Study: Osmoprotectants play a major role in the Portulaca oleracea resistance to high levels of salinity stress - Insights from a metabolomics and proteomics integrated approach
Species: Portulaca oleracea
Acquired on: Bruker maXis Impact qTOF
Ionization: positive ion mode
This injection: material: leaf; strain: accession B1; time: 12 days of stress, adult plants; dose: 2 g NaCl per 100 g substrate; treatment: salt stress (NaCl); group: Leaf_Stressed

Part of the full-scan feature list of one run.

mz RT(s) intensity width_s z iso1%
692.635 573 8.4e3 57 - -
294.939 574 3.4e3 240 - -
693.638 577 4.3e3 70 - -
648.609 577 3.3e3 14 - -
669.537 578 2.5e3 14 - -
909.542 579 2.8e3 15 - -
923.509 580 9.8e3 16 - -
925.513 580 3.2e3 16 - -
397.384 581 5.6e3 61 - -
885.553 581 6.7e4 15 1 64
907.535 581 1.1e4 14 1 63
924.512 582 5.7e3 17 - -
888.565 583 5.0e3 15 - -
715.568 588 2.5e3 80 - -
714.568 593 5.5e3 84 - -
898.726 596 4.9e3 20 - -
899.731 601 2.8e3 23 - -
787.599 633 2.3e3 13 1 61
803.574 633 2.7e3 14 1 67
288.922 644 3.5e3 370 - -
409.383 652 2.4e3 71 1 38
727.579 664 2.5e3 68 - -
900.742 676 3.0e3 32 - -
489.806 702 2.8e3 3 - -
470.494 707 2.5e3 16 1 43
871.728 718 5.9e3 3 - -
910.533 721 4.1e3 21 - -
873.011 721 3.1e3 7 - -
871.897 721 2.9e3 18 - -
893.556 721 1.0e4 18 1 66
870.566 722 8.4e3 17 - -
875.587 722 6.9e3 18 - -
872.321 722 6.6e3 12 - -
909.529 722 6.2e3 19 - -
871.576 723 1.2e6 15 1 61
872.021 723 4.0e3 16 1 78
872.170 723 2.5e3 15 - -
873.326 724 3.6e3 13 1 48
895.562 725 2.8e3 17 - -
872.266 725 2.7e3 18 - -
787.581 733 2.8e3 13 1 77
864.634 754 5.6e3 14 1 65
536.439 757 6.9e3 18 1 49
702.568 765 2.4e3 52 - -
701.564 769 3.7e3 63 - -
772.613 779 4.3e3 15 - -
789.595 780 2.1e4 14 1 58
773.619 781 8.2e3 14 - -
680.635 781 2.7e3 40 - -
788.588 782 6.9e3 14 - -
383.368 782 2.9e3 52 - -
768.666 782 1.6e4 13 1 56
750.630 783 7.6e3 14 - -
751.635 783 6.7e3 12 1 39
774.624 783 4.2e3 15 - -
749.624 783 3.4e3 15 - -
981.810 790 2.6e3 24 - -
980.807 796 2.7e3 36 - -
992.844 802 4.2e3 69 - -
993.847 809 3.1e3 63 - -
892.740 818 5.7e3 12 1 60
913.668 819 4.2e3 13 1 60
698.588 821 7.4e3 12 1 56
703.544 821 2.8e3 15 1 58
719.517 822 4.4e3 14 1 53
498.525 837 2.6e3 12 - -
812.656 840 4.0e3 12 1 59
701.613 863 2.7e3 32 - -
715.580 866 2.0e4 47 - -
1008.838 866 3.9e3 26 - -
696.657 866 3.7e3 27 - -
694.650 868 1.8e4 38 - -
716.583 868 9.9e3 45 - -
699.606 869 1.3e4 39 1 60
537.442 869 1.8e4 36 - -
717.584 869 4.3e3 43 - -
695.654 870 1.0e4 38 - -
868.740 871 7.6e3 12 1 66
873.695 872 2.6e3 12 1 67
536.439 872 3.8e4 37 - -
889.669 872 4.1e3 11 1 65
397.384 874 2.1e4 36 1 34
1009.842 874 2.9e3 28 - -
894.755 875 8.5e3 12 1 69
538.446 875 4.6e3 35 - -
915.684 876 4.6e3 11 1 62
899.710 876 2.6e3 11 1 57
444.376 877 3.2e3 32 - -
435.275 889 3.7e3 408 - -
548.403 920 4.1e3 233 - -
870.755 923 1.8e4 11 1 63
891.685 923 9.0e3 12 1 67
875.710 923 4.9e3 11 1 66
917.701 927 5.8e3 11 1 56
901.727 927 2.8e3 12 - -
896.771 928 8.7e3 12 1 70
1037.873 934 2.6e3 23 - -
658.614 939 3.2e3 13 - -
305.139 942 8.1e3 447 - -
1036.870 944 3.5e3 25 - -
